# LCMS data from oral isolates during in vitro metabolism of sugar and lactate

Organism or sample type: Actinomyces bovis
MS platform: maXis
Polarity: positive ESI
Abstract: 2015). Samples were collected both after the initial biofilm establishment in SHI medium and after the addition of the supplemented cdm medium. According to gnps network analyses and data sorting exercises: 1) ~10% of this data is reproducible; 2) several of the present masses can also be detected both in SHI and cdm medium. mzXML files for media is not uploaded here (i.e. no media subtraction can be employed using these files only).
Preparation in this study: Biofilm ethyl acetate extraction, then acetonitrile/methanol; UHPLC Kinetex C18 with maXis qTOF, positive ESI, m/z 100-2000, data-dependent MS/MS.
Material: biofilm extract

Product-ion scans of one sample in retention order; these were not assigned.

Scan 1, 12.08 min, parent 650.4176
<pre>
1) 135.001 : 89
2) 175.032 : 116
3) 226.950 : 87
4) 286.304 : 87
5) 321.254 : 116
6) 399.854 : 96
7) 408.227 : 87
8) 420.845 : 104
9) 501.346 : 96
10) 540.943 : 120
11) 607.241 : 89
12) 611.235 : 106
13) 648.452 : 114
14) 650.423 : 1000
</pre>

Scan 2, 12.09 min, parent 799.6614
<pre>
1) 166.064 : 139
2) 184.073 : 1000
3) 233.122 : 124
4) 260.951 : 117
5) 285.957 : 122
6) 372.858 : 139
7) 407.929 : 129
8) 460.875 : 129
9) 596.827 : 115
10) 713.061 : 110
11) 715.013 : 136
12) 735.794 : 131
13) 797.617 : 117
14) 799.671 : 284
</pre>

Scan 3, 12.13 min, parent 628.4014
<pre>
1) 165.979 : 79
2) 210.112 : 86
3) 241.170 : 83
4) 270.980 : 65
5) 279.272 : 62
6) 284.864 : 65
7) 357.321 : 71
8) 362.926 : 99
9) 484.362 : 67
10) 516.819 : 67
11) 614.003 : 70
12) 625.926 : 69
13) 626.852 : 75
14) 628.408 : 1000
</pre>

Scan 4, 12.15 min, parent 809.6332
<pre>
1) 104.106 : 98
2) 158.963 : 82
3) 184.073 : 1000
4) 280.857 : 95
5) 307.985 : 92
6) 365.128 : 92
7) 400.893 : 86
8) 450.851 : 83
9) 482.345 : 83
10) 522.593 : 109
11) 523.592 : 94
12) 673.791 : 82
13) 807.565 : 143
14) 809.639 : 112
</pre>

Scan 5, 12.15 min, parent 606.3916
<pre>
1) 132.988 : 104
2) 226.955 : 98
3) 237.114 : 78
4) 327.196 : 77
5) 372.885 : 87
6) 418.293 : 75
7) 470.914 : 95
8) 522.263 : 77
9) 603.407 : 182
10) 603.458 : 89
11) 604.273 : 78
12) 604.390 : 80
13) 604.532 : 77
14) 606.394 : 1000
</pre>

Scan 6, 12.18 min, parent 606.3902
<pre>
1) 137.135 : 72
2) 181.918 : 79
3) 184.099 : 96
4) 257.276 : 70
5) 285.122 : 70
6) 378.316 : 90
7) 414.880 : 74
8) 428.506 : 67
9) 448.943 : 68
10) 589.486 : 75
11) 595.916 : 72
12) 603.443 : 111
13) 604.397 : 68
14) 606.392 : 1000
</pre>

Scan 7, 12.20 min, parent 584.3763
<pre>
1) 135.004 : 59
2) 173.079 : 53
3) 226.260 : 53
4) 261.952 : 52
5) 262.925 : 51
6) 284.243 : 53
7) 314.336 : 59
8) 315.000 : 65
9) 325.237 : 73
10) 349.241 : 53
11) 402.285 : 54
12) 523.305 : 59
13) 555.237 : 56
14) 584.382 : 1000
</pre>

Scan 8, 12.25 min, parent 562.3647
<pre>
1) 236.159 : 53
2) 257.265 : 57
3) 276.148 : 77
4) 312.838 : 54
5) 313.313 : 51
6) 315.010 : 71
7) 392.782 : 51
8) 397.895 : 49
9) 430.907 : 49
10) 494.250 : 59
11) 498.902 : 54
12) 559.423 : 119
13) 560.432 : 198
14) 562.369 : 1000
</pre>

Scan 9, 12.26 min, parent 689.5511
<pre>
1) 107.965 : 114
2) 135.001 : 123
3) 143.936 : 131
4) 184.073 : 1000
5) 229.204 : 140
6) 300.197 : 136
7) 325.201 : 120
8) 461.341 : 114
9) 480.581 : 136
10) 526.913 : 118
11) 549.526 : 133
12) 629.401 : 123
13) 666.804 : 120
14) 687.373 : 166
</pre>

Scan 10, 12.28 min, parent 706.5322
<pre>
1) 132.992 : 143
2) 135.003 : 159
3) 184.072 : 1000
4) 185.072 : 342
5) 323.290 : 126
6) 326.300 : 143
7) 360.227 : 124
8) 495.441 : 161
9) 563.534 : 138
10) 565.550 : 121
11) 622.052 : 150
12) 662.299 : 143
13) 704.525 : 150
14) 704.563 : 292
</pre>

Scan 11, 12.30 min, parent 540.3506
<pre>
1) 200.951 : 218
2) 240.265 : 111
3) 262.919 : 120
4) 270.980 : 102
5) 384.882 : 118
6) 387.886 : 140
7) 397.378 : 116
8) 478.328 : 111
9) 493.829 : 129
10) 497.800 : 116
11) 506.322 : 104
12) 538.395 : 142
13) 538.450 : 131
14) 540.357 : 1000
</pre>

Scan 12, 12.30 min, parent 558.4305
<pre>
1) 224.906 : 143
2) 252.270 : 121
3) 256.263 : 659
4) 257.269 : 278
5) 268.962 : 119
6) 286.313 : 121
7) 303.180 : 167
8) 423.883 : 121
9) 519.383 : 115
10) 525.323 : 143
11) 525.825 : 141
12) 542.299 : 115
13) 544.800 : 176
14) 558.436 : 1000
</pre>

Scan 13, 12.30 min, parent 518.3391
<pre>
1) 166.092 : 115
2) 214.246 : 100
3) 236.924 : 112
4) 254.961 : 88
5) 314.999 : 102
6) 443.343 : 95
7) 453.373 : 88
8) 471.786 : 100
9) 479.321 : 103
10) 500.820 : 115
11) 502.478 : 95
12) 515.398 : 294
13) 516.384 : 191
14) 518.343 : 1000
</pre>

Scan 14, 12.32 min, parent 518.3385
<pre>
1) 355.919 : 45
2) 369.239 : 55
3) 451.278 : 45
4) 456.191 : 55
5) 473.387 : 52
6) 475.316 : 85
7) 476.323 : 44
8) 479.077 : 54
9) 503.750 : 46
10) 507.339 : 51
11) 515.392 : 154
12) 516.362 : 89
13) 516.393 : 117
14) 518.341 : 1000
</pre>

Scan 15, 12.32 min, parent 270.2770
<pre>
1) 98.113 : 48
2) 135.003 : 127
3) 146.095 : 118
4) 159.113 : 72
5) 187.133 : 81
6) 200.114 : 95
7) 217.201 : 55
8) 225.226 : 102
9) 238.117 : 106
10) 242.157 : 79
11) 260.167 : 138
12) 267.974 : 46
13) 270.277 : 1000
</pre>

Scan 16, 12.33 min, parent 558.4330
<pre>
1) 135.001 : 96
2) 149.133 : 88
3) 200.951 : 91
4) 220.939 : 98
5) 249.160 : 115
6) 256.264 : 1000
7) 264.263 : 88
8) 302.993 : 85
9) 303.898 : 93
10) 519.224 : 88
11) 521.222 : 83
12) 555.398 : 83
13) 556.471 : 99
14) 558.434 : 488
</pre>

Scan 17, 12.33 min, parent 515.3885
<pre>
1) 210.115 : 636
2) 212.244 : 575
3) 243.932 : 586
4) 317.101 : 545
5) 322.743 : 535
6) 368.303 : 475
7) 378.215 : 464
8) 379.978 : 464
9) 399.874 : 757
10) 428.856 : 717
11) 473.309 : 1000
12) 474.210 : 545
13) 477.337 : 697
14) 512.512 : 535
</pre>

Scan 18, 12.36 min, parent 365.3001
<pre>
1) 147.117 : 22
2) 151.142 : 18
3) 184.074 : 17
4) 226.955 : 14
5) 242.110 : 16
6) 243.118 : 16
7) 262.709 : 16
8) 312.137 : 15
9) 314.215 : 18
10) 323.143 : 15
11) 338.110 : 16
12) 340.970 : 15
13) 363.244 : 18
14) 365.301 : 1000
</pre>

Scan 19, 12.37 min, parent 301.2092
<pre>
1) 165.167 : 72
2) 188.173 : 85
3) 193.121 : 74
4) 201.162 : 81
5) 214.071 : 63
6) 239.231 : 84
7) 257.244 : 69
8) 257.864 : 91
9) 258.252 : 310
10) 259.259 : 75
11) 259.286 : 75
12) 261.955 : 65
13) 276.256 : 69
14) 301.211 : 1000
</pre>

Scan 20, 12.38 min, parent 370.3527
<pre>
1) 93.070 : 301
2) 109.096 : 661
3) 119.085 : 479
4) 121.103 : 297
5) 135.120 : 436
6) 142.994 : 313
7) 147.113 : 1000
8) 161.129 : 695
9) 175.150 : 445
10) 215.178 : 436
11) 217.192 : 458
12) 243.215 : 428
13) 301.208 : 665
14) 370.357 : 373
</pre>

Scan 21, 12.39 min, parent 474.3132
<pre>
1) 115.962 : 95
2) 122.012 : 97
3) 135.002 : 117
4) 153.002 : 95
5) 184.072 : 94
6) 265.974 : 108
7) 331.664 : 112
8) 364.280 : 92
9) 405.861 : 94
10) 433.202 : 94
11) 459.790 : 125
12) 471.370 : 143
13) 472.491 : 90
14) 474.312 : 1000
</pre>

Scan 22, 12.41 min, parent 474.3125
<pre>
1) 107.967 : 103
2) 158.965 : 97
3) 236.970 : 99
4) 273.258 : 118
5) 308.341 : 123
6) 327.833 : 123
7) 394.227 : 101
8) 409.100 : 99
9) 415.245 : 114
10) 427.357 : 103
11) 433.004 : 110
12) 445.265 : 108
13) 472.333 : 118
14) 474.314 : 1000
</pre>

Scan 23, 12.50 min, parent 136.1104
<pre>
1) 96.084 : 46
2) 103.051 : 44
3) 106.071 : 41
4) 108.075 : 40
5) 115.055 : 49
6) 118.022 : 52
7) 120.081 : 283
8) 121.089 : 373
9) 121.891 : 41
10) 122.094 : 96
11) 132.083 : 40
12) 134.071 : 50
13) 134.097 : 107
14) 136.112 : 1000
</pre>

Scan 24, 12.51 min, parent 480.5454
<pre>
1) 91.058 : 96
2) 97.024 : 67
3) 208.112 : 66
4) 209.058 : 72
5) 243.168 : 99
6) 256.291 : 102
7) 269.210 : 86
8) 272.049 : 70
9) 287.058 : 72
10) 360.243 : 101
11) 394.745 : 86
12) 435.326 : 73
13) 478.437 : 80
14) 480.547 : 1000
</pre>

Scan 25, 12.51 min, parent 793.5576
<pre>
1) 113.096 : 138
2) 171.123 : 121
3) 184.073 : 338
4) 185.075 : 113
5) 186.073 : 108
6) 200.954 : 115
7) 296.917 : 149
8) 312.272 : 110
9) 438.221 : 140
10) 518.803 : 125
11) 524.791 : 106
12) 591.859 : 121
13) 791.468 : 149
14) 793.565 : 1000
</pre>

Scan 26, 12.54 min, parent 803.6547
<pre>
1) 184.074 : 1000
2) 186.079 : 101
3) 195.067 : 99
4) 226.958 : 107
5) 244.987 : 107
6) 287.058 : 116
7) 339.902 : 109
8) 374.297 : 92
9) 587.319 : 97
10) 616.892 : 94
11) 800.664 : 185
12) 801.439 : 92
13) 801.674 : 149
14) 803.663 : 263
</pre>

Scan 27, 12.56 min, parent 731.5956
<pre>
1) 95.085 : 122
2) 107.967 : 119
3) 184.074 : 1000
4) 185.076 : 185
5) 191.176 : 124
6) 340.284 : 136
7) 366.136 : 124
8) 423.289 : 143
9) 462.290 : 136
10) 589.557 : 203
11) 589.602 : 130
12) 590.558 : 128
13) 728.515 : 113
14) 731.603 : 258
</pre>

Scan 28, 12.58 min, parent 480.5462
<pre>
1) 128.947 : 88
2) 184.072 : 92
3) 218.912 : 82
4) 226.248 : 107
5) 228.262 : 86
6) 256.296 : 178
7) 262.913 : 82
8) 279.262 : 86
9) 284.911 : 191
10) 354.007 : 101
11) 398.899 : 86
12) 441.138 : 107
13) 464.528 : 99
14) 480.550 : 1000
</pre>

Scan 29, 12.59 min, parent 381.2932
<pre>
1) 107.963 : 727
2) 131.003 : 697
3) 158.960 : 637
4) 186.214 : 697
5) 226.951 : 924
6) 264.274 : 667
7) 279.951 : 682
8) 323.244 : 758
9) 336.173 : 667
10) 340.798 : 1000
11) 362.687 : 985
12) 371.319 : 970
13) 379.145 : 637
14) 379.185 : 712
</pre>

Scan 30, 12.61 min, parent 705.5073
<pre>
1) 135.001 : 133
2) 135.115 : 126
3) 184.074 : 1000
4) 185.074 : 221
5) 339.292 : 185
6) 340.286 : 135
7) 391.261 : 129
8) 430.928 : 129
9) 561.526 : 247
10) 562.533 : 157
11) 563.538 : 269
12) 565.413 : 126
13) 702.603 : 129
14) 703.575 : 795
</pre>

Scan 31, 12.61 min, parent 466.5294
<pre>
1) 172.070 : 108
2) 210.976 : 102
3) 242.836 : 76
4) 270.980 : 86
5) 315.001 : 104
6) 332.302 : 106
7) 335.145 : 106
8) 341.052 : 84
9) 341.298 : 80
10) 427.324 : 96
11) 448.450 : 98
12) 463.309 : 121
13) 464.324 : 231
14) 466.534 : 1000
</pre>

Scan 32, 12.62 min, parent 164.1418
<pre>
1) 120.078 : 82
2) 121.091 : 73
3) 122.061 : 56
4) 132.087 : 72
5) 132.946 : 64
6) 134.096 : 318
7) 135.104 : 641
8) 136.106 : 139
9) 142.964 : 57
10) 148.110 : 63
11) 149.119 : 165
12) 150.124 : 82
13) 162.120 : 67
14) 164.144 : 1000
</pre>

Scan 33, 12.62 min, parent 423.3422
<pre>
1) 135.003 : 150
2) 153.000 : 64
3) 162.949 : 77
4) 172.124 : 89
5) 218.918 : 95
6) 222.187 : 62
7) 226.952 : 116
8) 295.187 : 76
9) 326.163 : 61
10) 338.912 : 62
11) 347.265 : 71
12) 390.840 : 81
13) 421.310 : 65
14) 423.345 : 1000
</pre>

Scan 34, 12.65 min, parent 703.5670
<pre>
1) 184.073 : 1000
2) 185.074 : 242
3) 226.948 : 101
4) 286.961 : 60
5) 327.225 : 59
6) 339.288 : 150
7) 364.258 : 91
8) 425.873 : 77
9) 430.899 : 124
10) 561.523 : 190
11) 562.517 : 86
12) 563.536 : 75
13) 579.518 : 63
14) 703.572 : 453
</pre>

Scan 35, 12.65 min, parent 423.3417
<pre>
1) 180.961 : 77
2) 191.176 : 96
3) 202.169 : 91
4) 206.036 : 66
5) 217.935 : 87
6) 255.934 : 59
7) 362.255 : 91
8) 364.398 : 78
9) 384.956 : 91
10) 385.222 : 99
11) 405.305 : 101
12) 413.378 : 113
13) 421.307 : 87
14) 423.341 : 1000
</pre>

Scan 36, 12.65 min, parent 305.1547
<pre>
1) 105.067 : 80
2) 198.143 : 112
3) 255.883 : 133
4) 275.137 : 88
5) 287.122 : 110
6) 293.815 : 108
7) 303.163 : 49
8) 305.157 : 1000
</pre>

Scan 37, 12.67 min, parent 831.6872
<pre>
1) 129.984 : 101
2) 146.981 : 100
3) 184.074 : 1000
4) 270.983 : 95
5) 314.269 : 117
6) 352.908 : 95
7) 430.894 : 106
8) 650.585 : 133
9) 660.595 : 96
10) 703.596 : 101
11) 776.581 : 146
12) 828.562 : 113
13) 829.020 : 137
14) 831.697 : 241
</pre>

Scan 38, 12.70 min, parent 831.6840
<pre>
1) 146.983 : 141
2) 158.963 : 127
3) 184.073 : 1000
4) 350.264 : 119
5) 591.595 : 133
6) 650.580 : 125
7) 652.590 : 232
8) 694.880 : 123
9) 695.961 : 125
10) 776.603 : 127
11) 777.599 : 192
12) 827.719 : 125
13) 829.670 : 301
14) 831.679 : 263
</pre>

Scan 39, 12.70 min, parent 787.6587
<pre>
1) 104.102 : 132
2) 158.962 : 134
3) 184.073 : 1000
4) 185.073 : 167
5) 186.077 : 115
6) 226.952 : 177
7) 311.175 : 113
8) 337.101 : 113
9) 518.413 : 109
10) 583.890 : 127
11) 649.521 : 113
12) 671.782 : 127
13) 759.442 : 113
14) 785.660 : 265
</pre>

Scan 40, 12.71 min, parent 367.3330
<pre>
1) 125.130 : 225
2) 143.098 : 147
3) 145.102 : 320
4) 147.116 : 264
5) 159.122 : 180
6) 171.118 : 134
7) 175.146 : 151
8) 184.075 : 132
9) 194.193 : 143
10) 243.941 : 132
11) 287.274 : 139
12) 365.135 : 275
13) 365.303 : 212
14) 367.333 : 1000
</pre>

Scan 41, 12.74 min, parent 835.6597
<pre>
1) 146.982 : 336
2) 184.072 : 1000
3) 226.946 : 255
4) 275.973 : 174
5) 363.115 : 159
6) 477.328 : 194
7) 495.344 : 186
8) 656.608 : 244
9) 702.875 : 168
10) 831.691 : 284
11) 832.152 : 183
12) 832.597 : 171
13) 832.696 : 429
14) 835.668 : 623
</pre>

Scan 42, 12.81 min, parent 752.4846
<pre>
1) 95.087 : 200
2) 158.970 : 236
3) 184.075 : 676
4) 226.945 : 239
5) 339.293 : 258
6) 469.352 : 182
7) 542.485 : 185
8) 589.551 : 188
9) 682.404 : 182
10) 718.839 : 197
11) 725.563 : 236
12) 748.203 : 185
13) 748.604 : 197
14) 752.491 : 1000
</pre>

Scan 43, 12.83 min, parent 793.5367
<pre>
1) 107.967 : 100
2) 136.011 : 99
3) 146.986 : 161
4) 184.074 : 379
5) 200.957 : 107
6) 310.922 : 151
7) 437.204 : 179
8) 502.499 : 215
9) 542.486 : 434
10) 543.494 : 266
11) 666.469 : 284
12) 725.549 : 1000
13) 726.553 : 277
14) 793.541 : 259
</pre>

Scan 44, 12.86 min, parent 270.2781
<pre>
1) 123.114 : 64
2) 130.077 : 91
3) 149.948 : 52
4) 157.034 : 48
5) 185.132 : 84
6) 185.883 : 61
7) 189.131 : 62
8) 189.164 : 69
9) 190.898 : 65
10) 205.182 : 62
11) 251.203 : 62
12) 270.278 : 1000
</pre>

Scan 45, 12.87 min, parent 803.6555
<pre>
1) 184.071 : 1000
2) 185.080 : 226
3) 186.078 : 153
4) 244.979 : 135
5) 310.835 : 133
6) 373.912 : 131
7) 397.376 : 133
8) 475.169 : 140
9) 496.323 : 149
10) 521.247 : 156
11) 725.560 : 190
12) 799.671 : 158
13) 801.701 : 224
14) 803.658 : 205
</pre>

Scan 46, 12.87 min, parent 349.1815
<pre>
1) 96.084 : 72
2) 125.000 : 107
3) 135.119 : 78
4) 184.072 : 1000
5) 223.024 : 83
6) 236.911 : 85
7) 239.239 : 91
8) 257.276 : 64
9) 264.268 : 427
10) 303.732 : 61
11) 306.279 : 64
12) 332.193 : 58
13) 347.147 : 72
14) 349.183 : 262
</pre>

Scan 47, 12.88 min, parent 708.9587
<pre>
1) 124.996 : 88
2) 129.991 : 82
3) 184.074 : 1000
4) 185.075 : 199
5) 186.076 : 242
6) 276.161 : 79
7) 344.914 : 113
8) 379.920 : 110
9) 503.496 : 83
10) 544.885 : 93
11) 704.570 : 131
12) 705.577 : 381
13) 706.577 : 253
14) 708.961 : 850
</pre>

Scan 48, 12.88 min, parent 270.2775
<pre>
1) 96.078 : 119
2) 135.006 : 74
3) 136.004 : 113
4) 145.104 : 95
5) 157.099 : 104
6) 157.983 : 72
7) 191.994 : 108
8) 268.140 : 62
9) 268.310 : 93
10) 270.278 : 1000
</pre>

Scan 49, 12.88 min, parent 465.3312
<pre>
1) 127.090 : 96
2) 133.983 : 90
3) 149.021 : 102
4) 152.073 : 90
5) 162.949 : 98
6) 261.971 : 88
7) 279.878 : 104
8) 286.310 : 98
9) 295.191 : 88
10) 430.812 : 126
11) 462.350 : 92
12) 463.330 : 144
13) 463.794 : 108
14) 465.333 : 1000
</pre>

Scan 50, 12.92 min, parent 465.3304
<pre>
1) 107.972 : 747
2) 169.080 : 639
3) 226.961 : 530
4) 242.281 : 602
5) 242.935 : 855
6) 243.189 : 578
7) 259.949 : 615
8) 347.291 : 615
9) 369.239 : 699
10) 397.966 : 687
11) 422.307 : 602
12) 463.327 : 988
13) 463.510 : 554
14) 465.333 : 1000
</pre>

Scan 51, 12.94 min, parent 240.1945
<pre>
1) 95.083 : 620
2) 125.100 : 633
3) 138.094 : 861
4) 152.105 : 481
5) 156.169 : 519
6) 181.162 : 1000
7) 211.115 : 532
8) 222.190 : 557
9) 224.143 : 494
</pre>

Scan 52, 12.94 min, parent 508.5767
<pre>
1) 135.003 : 670
2) 149.062 : 592
3) 153.165 : 573
4) 174.998 : 466
5) 184.088 : 534
6) 210.187 : 495
7) 239.970 : 563
8) 302.984 : 563
9) 371.270 : 524
10) 429.324 : 505
11) 469.329 : 447
12) 498.376 : 447
13) 506.425 : 505
14) 506.592 : 1000
</pre>

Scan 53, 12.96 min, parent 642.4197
<pre>
1) 116.081 : 488
2) 135.007 : 562
3) 167.013 : 504
4) 244.986 : 819
5) 264.276 : 612
6) 303.907 : 504
7) 342.916 : 595
8) 613.349 : 512
9) 625.420 : 538
10) 628.714 : 628
11) 634.792 : 521
12) 640.280 : 546
13) 640.418 : 1000
14) 640.454 : 909
</pre>

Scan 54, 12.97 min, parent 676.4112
<pre>
1) 152.136 : 112
2) 200.958 : 286
3) 226.960 : 126
4) 270.983 : 162
5) 404.923 : 115
6) 506.466 : 124
7) 540.902 : 157
8) 641.481 : 121
9) 642.443 : 1000
10) 642.941 : 598
11) 643.437 : 267
12) 643.953 : 139
13) 673.435 : 121
14) 673.515 : 135
</pre>

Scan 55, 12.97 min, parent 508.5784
<pre>
1) 109.105 : 927
2) 159.970 : 1000
3) 216.929 : 956
4) 226.956 : 826
5) 243.951 : 753
6) 256.304 : 840
7) 270.984 : 869
8) 303.907 : 753
9) 311.229 : 927
10) 319.183 : 695
11) 371.168 : 797
12) 499.423 : 724
13) 506.381 : 710
14) 506.596 : 753
</pre>

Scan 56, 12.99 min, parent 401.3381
<pre>
1) 95.087 : 374
2) 107.087 : 393
3) 111.120 : 362
4) 175.111 : 350
5) 181.052 : 362
6) 184.074 : 1000
7) 187.157 : 350
8) 253.194 : 368
9) 296.145 : 430
10) 327.264 : 368
11) 357.991 : 430
12) 372.267 : 368
13) 380.254 : 405
14) 392.352 : 356
</pre>

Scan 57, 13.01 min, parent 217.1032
<pre>
1) 128.986 : 35
2) 133.073 : 19
3) 172.109 : 23
4) 191.113 : 23
5) 215.086 : 36
6) 217.104 : 1000
</pre>

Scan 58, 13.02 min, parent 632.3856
<pre>
1) 226.949 : 163
2) 352.918 : 123
3) 362.928 : 176
4) 491.405 : 105
5) 498.906 : 146
6) 520.531 : 92
7) 540.720 : 99
8) 598.396 : 1000
9) 598.899 : 861
10) 599.395 : 250
11) 599.908 : 98
12) 608.354 : 112
13) 629.890 : 104
14) 630.418 : 92
</pre>

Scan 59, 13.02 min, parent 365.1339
<pre>
1) 125.000 : 357
2) 158.963 : 364
3) 184.072 : 455
4) 226.957 : 727
5) 227.952 : 240
6) 299.129 : 357
7) 318.279 : 240
8) 327.242 : 273
9) 362.247 : 273
10) 363.254 : 292
11) 365.137 : 1000
</pre>

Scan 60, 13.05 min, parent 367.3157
<pre>
1) 130.063 : 62
2) 133.109 : 56
3) 184.889 : 55
4) 217.072 : 55
5) 285.277 : 77
6) 296.903 : 54
7) 300.970 : 63
8) 301.005 : 63
9) 320.862 : 59
10) 324.315 : 58
11) 331.182 : 62
12) 347.262 : 71
13) 365.136 : 331
14) 367.318 : 1000
</pre>
